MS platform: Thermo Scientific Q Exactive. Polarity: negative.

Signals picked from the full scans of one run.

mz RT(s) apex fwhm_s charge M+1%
159.998 355 1.8e5 3 - -
533.007 355 1.1e5 5 - -
219.006 355 8.5e4 6 - -
134.945 355 5.8e4 7 - -
385.040 355 5.8e4 2 - -
213.017 355 4.8e4 6 - -
134.943 356 2.8e5 8 - -
435.031 356 2.6e5 6 1 17
356.922 356 1.1e5 8 - -
328.900 356 1.1e5 6 - -
214.048 356 7.4e4 3 - -
550.878 357 4.7e5 8 1 6
256.947 357 2.6e5 8 - -
114.980 357 2.1e5 15 - -
258.964 357 2.1e5 7 - -
552.894 357 1.7e5 5 - -
842.829 357 1.4e5 6 - -
240.952 357 1.4e5 7 - -
508.886 357 1.3e5 3 - -
688.809 357 1.2e5 6 - -
139.975 357 1.1e5 5 - -
650.872 357 1.0e5 5 - -
884.762 357 9.5e4 5 - -
436.906 357 8.4e4 4 - -
230.923 357 6.9e4 4 - -
590.832 357 6.9e4 7 - -
356.941 357 4.7e5 7 1 21
744.852 357 4.3e5 6 1 26
506.887 357 3.2e5 8 - -
648.855 357 3.0e5 8 - -
97.977 357 2.9e5 4 - -
454.899 357 2.7e5 7 - -
686.811 357 2.1e5 8 - -
410.909 357 2.0e5 8 - -
338.929 357 1.7e5 7 - -
352.729 357 1.2e5 5 - -
453.896 357 1.1e5 6 - -
453.904 357 1.0e5 3 - -
784.787 358 2.0e5 7 1 17
353.157 358 1.9e5 7 - -
352.733 358 1.8e5 6 - -
650.853 358 1.2e5 8 - -
532.924 358 1.2e5 6 - -
172.985 358 1.2e5 6 - -
171.006 358 1.1e5 9 - -
436.946 358 9.4e4 3 - -
228.064 358 7.8e4 3 - -
630.901 358 7.3e4 3 - -
190.952 358 6.9e4 4 - -
434.948 358 3.2e5 8 - -
454.917 358 2.5e5 6 - -
97.976 358 1.2e5 3 - -
980.740 358 7.9e4 3 - -
844.827 358 7.6e4 3 - -
746.832 358 7.2e4 6 - -
354.924 359 4.0e5 8 - -
355.919 359 1.5e5 8 - -
338.969 359 1.3e5 9 - -
882.763 359 1.2e5 6 - -
337.974 359 7.8e4 8 - -
145.968 359 7.8e4 10 - -
687.812 359 7.2e4 2 - -
155.072 359 6.7e4 5 - -
312.932 360 2.8e5 8 - -
137.996 360 2.1e5 14 - -
212.957 360 1.8e5 10 - -
588.833 360 1.6e5 7 - -
604.865 360 9.1e4 6 - -
187.001 360 8.0e4 6 - -
430.929 360 6.9e4 7 - -
113.001 360 6.2e4 6 - -
157.931 360 2.0e5 6 - -
257.942 360 9.1e4 3 1 25
299.002 360 8.5e4 7 - -
435.951 360 5.7e4 2 - -
314.980 361 1.7e5 17 - -
332.953 361 1.3e5 14 - -
157.026 361 1.3e5 8 - -
156.950 361 1.2e5 7 - -
412.957 361 9.6e4 3 - -
165.020 361 8.8e4 7 - -
157.018 361 7.7e4 3 - -
157.117 361 6.9e4 6 - -
334.948 361 5.8e4 8 - -
156.920 361 5.6e4 4 - -
157.019 362 3.0e5 7 - -
147.068 362 2.6e5 4 - -
119.077 362 2.2e5 10 - -
161.963 362 5.7e4 10 - -
105.955 362 2.0e5 4 - -
238.969 362 6.2e4 8 - -
126.905 363 2.1e5 3 - -
247.181 363 4.8e4 5 - -
688.790 363 4.6e4 5 - -
156.865 363 4.5e4 5 - -
102.056 364 1.3e5 15 - -
148.950 364 1.0e5 6 - -
237.061 364 9.8e4 5 - -
85.029 364 8.3e4 6 - -
76.012 364 6.8e4 10 - -
